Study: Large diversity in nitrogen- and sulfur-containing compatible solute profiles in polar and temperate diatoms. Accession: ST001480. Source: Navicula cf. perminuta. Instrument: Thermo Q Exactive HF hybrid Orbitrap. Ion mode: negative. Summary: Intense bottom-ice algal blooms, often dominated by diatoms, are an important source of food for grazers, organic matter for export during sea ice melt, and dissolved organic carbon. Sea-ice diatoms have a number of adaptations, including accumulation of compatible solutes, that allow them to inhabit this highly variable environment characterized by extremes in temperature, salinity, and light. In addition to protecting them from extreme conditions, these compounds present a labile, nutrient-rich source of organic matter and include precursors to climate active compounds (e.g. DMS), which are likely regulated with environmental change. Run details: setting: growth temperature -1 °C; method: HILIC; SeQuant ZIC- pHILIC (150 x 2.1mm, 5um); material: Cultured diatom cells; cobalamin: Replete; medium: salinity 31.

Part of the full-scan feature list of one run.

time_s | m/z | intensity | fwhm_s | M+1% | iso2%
892 | 147.067 | 4.1e5 | 5 | - | -
892 | 175.062 | 3.9e5 | 6 | - | -
892 | 150.066 | 3.7e5 | 11 | - | -
892 | 172.062 | 3.0e5 | 4 | - | -
892 | 149.046 | 2.8e5 | 20 | - | -
892 | 121.040 | 2.4e5 | 7 | - | -
892 | 138.066 | 2.3e5 | 7 | - | -
892 | 160.051 | 2.2e5 | 17 | - | -
892 | 146.071 | 1.8e5 | 9 | - | -
892 | 190.073 | 1.8e5 | 21 | - | -
892 | 161.046 | 1.5e5 | 10 | - | -
892 | 111.019 | 1.4e5 | 5 | - | -
892 | 94.029 | 1.4e5 | 10 | - | -
895 | 205.159 | 5.6e5 | 567 | - | -
895 | 61.004 | 2.9e5 | 18 | - | -
895 | 115.075 | 1.2e5 | 20 | - | -
896 | 61.115 | 5.3e5 | 15 | - | -
896 | 194.927 | 5.2e5 | 5 | - | -
896 | 101.023 | 1.8e5 | 76 | - | -
897 | 215.074 | 2.5e5 | 51 | - | -
897 | 123.901 | 1.1e5 | 15 | - | -
897 | 146.024 | 9.4e4 | 8 | - | -
898 | 214.081 | 3.0e5 | 8 | - | -
898 | 61.027 | 2.9e5 | 15 | - | -
898 | 172.976 | 1.5e5 | 5 | - | -
898 | 156.942 | 1.3e5 | 7 | - | -
899 | 227.433 | 2.0e5 | 23 | - | -
900 | 61.998 | 2.1e5 | 10 | - | -
900 | 176.932 | 2.0e5 | 90 | - | -
901 | 117.928 | 1.8e5 | 20 | - | -
901 | 84.008 | 1.4e5 | 26 | - | -
901 | 157.011 | 1.3e5 | 12 | - | -
901 | 88.003 | 1.1e5 | 42 | - | -
902 | 60.967 | 6.9e5 | 8 | - | -
902 | 60.973 | 1.8e5 | 6 | - | -
902 | 115.039 | 1.6e5 | 30 | - | -
902 | 61.010 | 1.4e5 | 22 | - | -
902 | 66.009 | 1.3e5 | 9 | - | -
902 | 72.992 | 8.1e4 | 8 | - | -
903 | 61.017 | 4.8e5 | 7 | - | -
903 | 63.999 | 1.8e5 | 8 | - | -
903 | 71.013 | 1.5e5 | 25 | - | -
903 | 173.082 | 1.2e5 | 14 | - | -
904 | 99.925 | 1.6e5 | 12 | - | -
905 | 194.905 | 3.6e5 | 11 | - | -
905 | 61.027 | 2.8e5 | 7 | - | -
906 | 149.046 | 1.6e5 | 14 | - | -
907 | 143.107 | 1.2e5 | 8 | - | -
908 | 60.957 | 2.9e5 | 9 | - | -
909 | 131.035 | 4.1e5 | 17 | - | -
909 | 90.009 | 2.3e5 | 16 | - | -
909 | 60.979 | 2.1e5 | 18 | - | -
909 | 187.062 | 1.7e5 | 14 | - | -
909 | 183.067 | 1.3e5 | 7 | - | -
909 | 107.037 | 1.2e5 | 11 | - | -
910 | 118.941 | 3.5e5 | 41 | - | -
910 | 116.024 | 1.3e5 | 12 | - | -
911 | 71.013 | 1.6e5 | 7 | - | -
911 | 161.046 | 9.8e4 | 11 | - | -
912 | 60.957 | 3.0e5 | 38 | - | -
912 | 158.993 | 1.5e5 | 9 | - | -
912 | 112.998 | 1.5e5 | 68 | - | -
912 | 111.019 | 1.3e5 | 9 | - | -
913 | 65.997 | 1.8e5 | 8 | - | -
913 | 198.078 | 1.8e5 | 12 | - | -
913 | 152.917 | 1.5e5 | 9 | - | -
913 | 134.071 | 1.0e5 | 11 | - | -
914 | 249.970 | 1.7e5 | 24 | - | -
914 | 113.035 | 1.1e5 | 7 | - | -
915 | 458.249 | 3.3e5 | 17 | - | -
917 | 143.107 | 1.0e5 | 7 | - | -
918 | 96.976 | 8.7e4 | 5 | - | -
918 | 158.934 | 1.1e5 | 9 | - | -
918 | 242.904 | 9.9e4 | 5 | - | -
919 | 60.974 | 1.6e5 | 20 | - | -
920 | 61.027 | 3.5e5 | 17 | - | -
920 | 172.976 | 1.4e5 | 12 | - | -
920 | 115.003 | 1.1e5 | 18 | - | -
920 | 115.075 | 1.1e5 | 12 | - | -
920 | 280.906 | 7.1e4 | 5 | - | -
921 | 171.067 | 6.2e5 | 4 | - | -
921 | 95.024 | 5.6e5 | 5 | - | -
921 | 162.067 | 5.3e5 | 7 | - | -
921 | 110.035 | 5.3e5 | 5 | - | -
921 | 150.066 | 5.3e5 | 9 | - | -
921 | 82.040 | 5.3e5 | 5 | - | -
921 | 107.024 | 4.9e5 | 6 | - | -
921 | 121.040 | 4.7e5 | 7 | - | -
921 | 108.019 | 3.9e5 | 9 | - | -
921 | 111.019 | 2.8e5 | 7 | - | -
921 | 117.018 | 1.9e5 | 23 | - | -
923 | 60.979 | 3.0e5 | 9 | - | -
923 | 238.948 | 9.2e4 | 14 | - | -
925 | 227.432 | 2.1e5 | 17 | - | -
925 | 100.039 | 1.8e5 | 11 | - | -
925 | 156.942 | 1.4e5 | 40 | - | -
925 | 216.909 | 1.1e5 | 11 | - | -
926 | 61.017 | 4.3e5 | 17 | - | -
926 | 135.944 | 4.2e5 | 44 | - | -
927 | 61.027 | 2.9e5 | 12 | - | -
927 | 213.074 | 2.0e5 | 21 | - | -
928 | 72.008 | 1.3e5 | 18 | - | -
930 | 214.081 | 2.5e5 | 16 | - | -
931 | 60.869 | 5.3e5 | 21 | - | -
931 | 114.935 | 1.4e5 | 36 | - | -
931 | 172.976 | 1.1e5 | 18 | - | -
932 | 121.028 | 3.9e5 | 14 | - | -
933 | 60.980 | 2.1e5 | 11 | - | -
934 | 117.928 | 1.2e5 | 8 | - | -
934 | 134.035 | 6.4e5 | 10 | - | -
934 | 82.040 | 6.4e5 | 9 | - | -
934 | 122.035 | 6.3e5 | 4 | - | -
934 | 171.067 | 6.0e5 | 13 | - | -
934 | 159.067 | 5.8e5 | 7 | - | -
934 | 95.024 | 4.7e5 | 9 | - | -
934 | 110.035 | 4.7e5 | 11 | - | -
934 | 65.997 | 4.5e5 | 10 | - | -
934 | 133.051 | 4.1e5 | 14 | - | -
934 | 124.051 | 3.6e5 | 8 | - | -
934 | 149.046 | 3.5e5 | 8 | - | -
934 | 147.067 | 3.4e5 | 12 | - | -
934 | 177.078 | 3.2e5 | 17 | - | -
934 | 187.062 | 3.0e5 | 11 | - | -
934 | 137.035 | 2.9e5 | 8 | - | -
934 | 138.066 | 2.9e5 | 7 | - | -
934 | 198.078 | 2.3e5 | 18 | - | -
934 | 227.435 | 1.8e5 | 35 | - | -
934 | 96.056 | 1.8e5 | 11 | - | -
934 | 87.019 | 1.2e5 | 23 | - | -
934 | 143.107 | 8.4e4 | 8 | - | -
935 | 60.957 | 3.1e5 | 22 | - | -
935 | 157.011 | 1.2e5 | 7 | - | -
935 | 84.008 | 1.2e5 | 7 | - | -
936 | 61.036 | 3.0e5 | 57 | - | -
937 | 111.019 | 1.7e5 | 12 | - | -
937 | 216.089 | 1.5e5 | 15 | - | -
937 | 164.046 | 1.1e5 | 11 | - | -
937 | 113.035 | 9.9e4 | 7 | - | -
938 | 81.045 | 5.4e5 | 12 | - | -
938 | 82.029 | 4.9e5 | 12 | - | -
938 | 150.066 | 4.3e5 | 14 | - | -
938 | 111.055 | 3.1e5 | 22 | - | -
939 | 88.039 | 1.1e5 | 8 | - | -
940 | 61.010 | 1.9e5 | 12 | - | -
940 | 166.061 | 1.5e5 | 18 | - | -
940 | 63.999 | 1.4e5 | 7 | - | -
940 | 115.039 | 1.3e5 | 39 | - | -
941 | 61.005 | 3.3e5 | 33 | - | -
941 | 158.934 | 9.7e4 | 7 | - | -
943 | 140.046 | 1.1e5 | 7 | - | -
945 | 157.051 | 5.8e5 | 6 | - | -
945 | 173.082 | 1.8e5 | 11 | - | -
946 | 61.027 | 3.1e5 | 9 | - | -
949 | 148.051 | 5.6e5 | 6 | - | -
949 | 122.035 | 5.5e5 | 4 | - | -
949 | 237.125 | 1.7e5 | 81 | - | -
949 | 214.080 | 2.1e5 | 46 | - | -
950 | 112.039 | 9.3e4 | 8 | - | -
950 | 191.019 | 9.3e4 | 8 | - | -
952 | 283.638 | 1.0e5 | 8 | - | -
954 | 134.035 | 4.9e5 | 6 | - | -
954 | 61.027 | 2.5e5 | 8 | - | -
955 | 118.040 | 7.1e5 | 5 | - | -
955 | 157.051 | 6.7e5 | 20 | - | -
955 | 121.051 | 6.6e5 | 5 | - | -
955 | 171.067 | 5.8e5 | 4 | - | -
955 | 90.009 | 5.1e5 | 13 | - | -
955 | 89.013 | 2.6e5 | 5 | - | -
955 | 202.073 | 1.7e5 | 8 | - | -
955 | 173.083 | 1.2e5 | 5 | - | -
955 | 112.998 | 1.1e5 | 32 | - | -
955 | 80.011 | 9.2e4 | 7 | - | -
955 | 91.021 | 8.6e4 | 11 | - | -
956 | 60.869 | 5.4e5 | 6 | - | -
960 | 159.067 | 6.0e5 | 33 | - | -
960 | 186.078 | 5.6e5 | 11 | - | -
960 | 162.066 | 5.6e5 | 11 | - | -
960 | 135.055 | 2.3e5 | 14 | - | -
960 | 156.056 | 2.0e5 | 8 | - | -
960 | 117.019 | 1.7e5 | 34 | - | -
960 | 113.023 | 8.8e4 | 20 | - | -
961 | 60.979 | 3.5e5 | 20 | - | -
961 | 61.004 | 3.2e5 | 26 | - | -
961 | 171.011 | 1.6e5 | 68 | - | -
961 | 228.070 | 1.1e5 | 6 | - | -
962 | 124.051 | 3.8e5 | 9 | - | -
962 | 61.026 | 2.2e5 | 7 | - | -
963 | 82.040 | 6.2e5 | 5 | - | -
963 | 95.024 | 6.0e5 | 7 | - | -
963 | 107.024 | 5.6e5 | 9 | - | -
963 | 110.035 | 4.9e5 | 8 | - | -
963 | 65.997 | 4.8e5 | 8 | - | -
963 | 121.040 | 4.6e5 | 20 | - | -
963 | 108.019 | 4.4e5 | 8 | - | -
963 | 138.066 | 4.1e5 | 13 | - | -
963 | 76.003 | 3.9e5 | 5 | - | -
963 | 97.040 | 3.9e5 | 9 | - | -
963 | 125.035 | 3.8e5 | 10 | - | -
963 | 99.019 | 3.8e5 | 8 | - | -
963 | 111.019 | 3.3e5 | 8 | - | -
963 | 67.029 | 3.2e5 | 5 | - | -
963 | 113.035 | 2.3e5 | 10 | - | -
963 | 137.046 | 1.7e5 | 5 | - | -
963 | 127.050 | 1.7e5 | 13 | - | -
963 | 72.008 | 1.4e5 | 8 | - | -
963 | 139.050 | 1.2e5 | 8 | - | -
963 | 151.062 | 1.1e5 | 8 | - | -
963 | 100.003 | 1.1e5 | 8 | - | -
964 | 93.008 | 3.4e5 | 9 | - | -
964 | 149.046 | 3.3e5 | 9 | - | -
964 | 116.024 | 2.3e5 | 16 | - | -
964 | 96.056 | 1.9e5 | 17 | - | -
964 | 71.013 | 1.9e5 | 49 | - | -
964 | 123.019 | 1.8e5 | 12 | - | -
964 | 134.071 | 1.8e5 | 15 | - | -
964 | 131.082 | 5.0e5 | 8 | - | -
964 | 61.115 | 4.9e5 | 16 | - | -
964 | 137.035 | 3.3e5 | 8 | - | -
964 | 190.073 | 3.0e5 | 13 | - | -
964 | 120.019 | 2.0e5 | 11 | - | -
964 | 119.060 | 1.7e5 | 21 | - | -
964 | 95.979 | 1.3e5 | 29 | - | -
964 | 89.023 | 1.2e5 | 9 | - | -
964 | 101.060 | 1.1e5 | 6 | - | -
964 | 143.107 | 1.0e5 | 27 | - | -
965 | 105.935 | 1.1e5 | 9 | - | -
965 | 115.003 | 9.7e4 | 6 | - | -
967 | 61.004 | 2.2e5 | 9 | - | -
967 | 183.067 | 1.6e5 | 15 | - | -
969 | 112.039 | 1.3e5 | 11 | - | -
970 | 61.017 | 2.8e5 | 12 | - | -
970 | 60.979 | 2.4e5 | 43 | - | -
970 | 115.075 | 1.4e5 | 16 | - | -
971 | 171.067 | 6.7e5 | 7 | - | -
971 | 123.055 | 5.8e5 | 15 | - | -
971 | 175.062 | 5.2e5 | 23 | - | -
971 | 147.067 | 4.7e5 | 8 | - | -
971 | 189.078 | 4.2e5 | 9 | - | -
971 | 111.055 | 3.6e5 | 9 | - | -
971 | 216.089 | 2.6e5 | 11 | - | -
971 | 110.043 | 1.9e5 | 23 | - | -
971 | 191.093 | 1.8e5 | 12 | - | -
971 | 84.008 | 1.6e5 | 23 | - | -
971 | 60.974 | 1.5e5 | 19 | - | -
971 | 72.992 | 1.5e5 | 22 | - | -
971 | 191.057 | 1.4e5 | 15 | - | -
972 | 160.051 | 3.0e5 | 18 | - | -
972 | 141.001 | 1.4e5 | 87 | - | -
973 | 131.082 | 5.9e5 | 29 | - | -
974 | 61.027 | 3.1e5 | 6 | - | -
974 | 123.901 | 1.2e5 | 17 | - | -
975 | 196.062 | 1.7e5 | 14 | - | -
975 | 213.089 | 1.4e5 | 9 | - | -
976 | 146.024 | 9.3e4 | 7 | - | -
977 | 148.952 | 1.0e5 | 9 | - | -
979 | 60.869 | 4.1e5 | 11 | - | -
979 | 228.089 | 1.7e5 | 18 | - | -
979 | 95.979 | 1.0e5 | 14 | - | -
980 | 118.040 | 7.0e5 | 9 | - | -
980 | 133.051 | 6.1e5 | 19 | - | -
980 | 202.073 | 3.3e5 | 12 | - | -
980 | 201.078 | 2.2e5 | 32 | - | -
980 | 185.083 | 1.7e5 | 16 | - | -
980 | 161.083 | 1.1e5 | 13 | - | -
980 | 99.008 | 9.3e4 | 15 | - | -
982 | 216.089 | 1.9e5 | 14 | - | -
982 | 113.023 | 8.5e4 | 14 | - | -
982 | 150.066 | 5.5e5 | 12 | - | -
982 | 65.997 | 4.5e5 | 10 | - | -
982 | 67.029 | 1.9e5 | 4 | - | -
982 | 150.030 | 1.8e5 | 18 | - | -
982 | 60.973 | 1.5e5 | 17 | - | -
982 | 123.019 | 1.4e5 | 7 | - | -
982 | 72.992 | 1.3e5 | 10 | - | -
983 | 165.040 | 1.3e5 | 41 | - | -
983 | 84.019 | 1.3e5 | 11 | - | -
984 | 238.949 | 1.3e5 | 16 | - | -
985 | 60.869 | 5.5e5 | 11 | - | -
985 | 61.017 | 4.8e5 | 4 | - | -
985 | 61.027 | 2.9e5 | 21 | - | -
985 | 117.018 | 1.5e5 | 9 | - | -
986 | 61.009 | 1.9e5 | 12 | - | -
986 | 73.028 | 1.4e5 | 21 | - | -
986 | 164.082 | 1.2e5 | 15 | - | -
987 | 337.906 | 1.9e5 | 43 | - | -
988 | 200.094 | 1.6e5 | 13 | - | -
988 | 166.061 | 1.6e5 | 18 | - | -
988 | 69.008 | 1.6e5 | 15 | - | -
988 | 110.043 | 1.2e5 | 9 | - | -
988 | 228.089 | 1.1e5 | 6 | - | -
988 | 122.967 | 1.1e5 | 19 | - | -
988 | 160.062 | 1.1e5 | 10 | - | -
990 | 115.003 | 9.0e4 | 24 | - | -
990 | 162.959 | 8.5e4 | 9 | - | -
991 | 138.030 | 1.3e5 | 10 | - | -
992 | 156.056 | 1.4e5 | 8 | - | -
992 | 191.093 | 1.0e5 | 10 | - | -
992 | 115.075 | 1.0e5 | 15 | - | -
994 | 214.080 | 2.6e5 | 11 | - | -
994 | 137.940 | 1.4e5 | 26 | - | -
996 | 249.970 | 1.4e5 | 95 | - | -
997 | 95.979 | 1.6e5 | 11 | - | -
997 | 96.056 | 1.3e5 | 9 | - | -
998 | 60.869 | 6.1e5 | 11 | - | -
998 | 61.010 | 1.7e5 | 11 | - | -
1000 | 60.977 | 2.8e5 | 18 | - | -
1000 | 157.012 | 1.2e5 | 25 | - | -
1001 | 60.957 | 3.2e5 | 39 | - | -
1001 | 171.011 | 1.6e5 | 29 | - | -
1002 | 90.009 | 4.5e5 | 18 | - | -
1002 | 227.431 | 1.7e5 | 8 | - | -
1004 | 188.954 | 1.1e5 | 9 | - | -
1005 | 89.013 | 1.5e5 | 9 | - | -
1006 | 130.040 | 5.4e5 | 7 | - | -
1006 | 66.009 | 4.2e5 | 27 | - | -
1006 | 238.948 | 1.6e5 | 6 | - | -
1006 | 246.930 | 1.6e5 | 38 | - | -
1006 | 113.035 | 1.5e5 | 41 | - | -
1006 | 222.915 | 1.3e5 | 22 | - | -
1007 | 61.017 | 4.9e5 | 9 | - | -
1007 | 71.013 | 1.8e5 | 18 | - | -
1007 | 119.060 | 1.4e5 | 16 | - | -
1009 | 227.434 | 2.2e5 | 53 | - | -
1009 | 123.901 | 1.7e5 | 9 | - | -
1009 | 87.019 | 1.5e5 | 66 | - | -
1009 | 228.070 | 9.9e4 | 5 | - | -
1010 | 96.969 | 1.6e5 | 48 | - | -
1010 | 114.935 | 1.4e5 | 15 | - | -
1010 | 117.018 | 1.2e5 | 42 | - | -
1011 | 141.000 | 1.5e5 | 57 | - | -
1012 | 176.932 | 2.0e5 | 115 | - | -
1012 | 237.125 | 1.2e5 | 12 | - | -
1012 | 165.077 | 1.1e5 | 8 | - | -
1013 | 133.051 | 5.1e5 | 9 | - | -
1013 | 146.035 | 3.4e5 | 7 | - | -
1013 | 161.046 | 2.9e5 | 9 | - | -
1013 | 133.040 | 2.5e5 | 55 | - | -
1013 | 143.107 | 1.4e5 | 8 | - | -
1013 | 166.061 | 1.3e5 | 16 | - | -
1015 | 61.027 | 2.8e5 | 11 | - | -
1015 | 113.023 | 1.6e5 | 16 | - | -
1015 | 72.008 | 1.5e5 | 11 | - | -
1015 | 222.915 | 1.1e5 | 9 | - | -
1015 | 133.984 | 1.1e5 | 8 | - | -
1015 | 138.019 | 7.8e4 | 6 | - | -
1016 | 60.869 | 6.2e5 | 6 | - | -
1016 | 61.115 | 6.2e5 | 39 | - | -
1016 | 112.998 | 1.3e5 | 26 | - | -
1016 | 188.954 | 1.2e5 | 11 | - | -
1017 | 60.979 | 3.5e5 | 16 | - | -
1017 | 88.003 | 1.3e5 | 20 | - | -
1018 | 131.035 | 7.4e5 | 6 | - | -
1018 | 171.067 | 6.4e5 | 5 | - | -
1018 | 157.051 | 5.8e5 | 5 | - | -
1018 | 162.066 | 4.2e5 | 13 | - | -
1018 | 147.067 | 4.1e5 | 6 | - | -
1018 | 111.019 | 2.4e5 | 28 | - | -
1018 | 173.082 | 2.1e5 | 19 | - | -
1018 | 96.056 | 2.0e5 | 41 | - | -
1018 | 110.043 | 1.8e5 | 6 | - | -
1018 | 108.056 | 1.4e5 | 16 | - | -
1018 | 134.071 | 1.3e5 | 12 | - | -
1018 | 179.057 | 1.3e5 | 7 | - | -
1018 | 94.029 | 1.1e5 | 23 | - | -
1020 | 102.055 | 1.1e5 | 8 | - | -
1020 | 227.431 | 1.0e5 | 8 | - | -
1020 | 91.021 | 9.0e4 | 9 | - | -
1021 | 87.019 | 1.7e5 | 8 | - | -
1021 | 140.046 | 1.2e5 | 17 | - | -
1021 | 165.040 | 1.1e5 | 28 | - | -
1023 | 100.984 | 3.1e5 | 32 | - | -
1024 | 180.957 | 3.5e5 | 101 | - | -
1024 | 162.959 | 9.1e4 | 8 | - | -
1025 | 61.027 | 3.0e5 | 20 | - | -
1025 | 164.046 | 1.8e5 | 14 | - | -
1025 | 71.013 | 1.7e5 | 17 | - | -
1025 | 138.030 | 1.3e5 | 11 | - | -
1025 | 110.024 | 1.3e5 | 8 | - | -
1025 | 95.979 | 1.2e5 | 20 | - | -
1025 | 228.089 | 1.2e5 | 6 | - | -
1025 | 84.008 | 1.2e5 | 31 | - | -
1025 | 108.039 | 9.9e4 | 8 | - | -
1026 | 146.035 | 1.9e5 | 5 | - | -
1026 | 114.935 | 1.5e5 | 75 | - | -
1026 | 60.974 | 1.4e5 | 7 | - | -
1026 | 115.039 | 1.3e5 | 11 | - | -
1027 | 150.030 | 1.2e5 | 10 | - | -
1028 | 89.013 | 1.1e5 | 6 | - | -
1028 | 188.954 | 9.7e4 | 10 | - | -
1028 | 60.869 | 5.6e5 | 11 | - | -
1028 | 60.957 | 3.0e5 | 37 | - | -
1029 | 100.039 | 1.2e5 | 16 | - | -
1029 | 171.011 | 1.2e5 | 12 | - | -
1029 | 206.952 | 1.0e5 | 7 | - | -
1030 | 61.009 | 1.5e5 | 8 | - | -
1030 | 122.966 | 1.4e5 | 9 | - | -
1031 | 61.017 | 6.3e5 | 8 | - | -
1031 | 61.002 | 5.4e5 | 4 | - | -
1032 | 216.089 | 2.2e5 | 18 | - | -
1032 | 120.019 | 1.2e5 | 11 | - | -
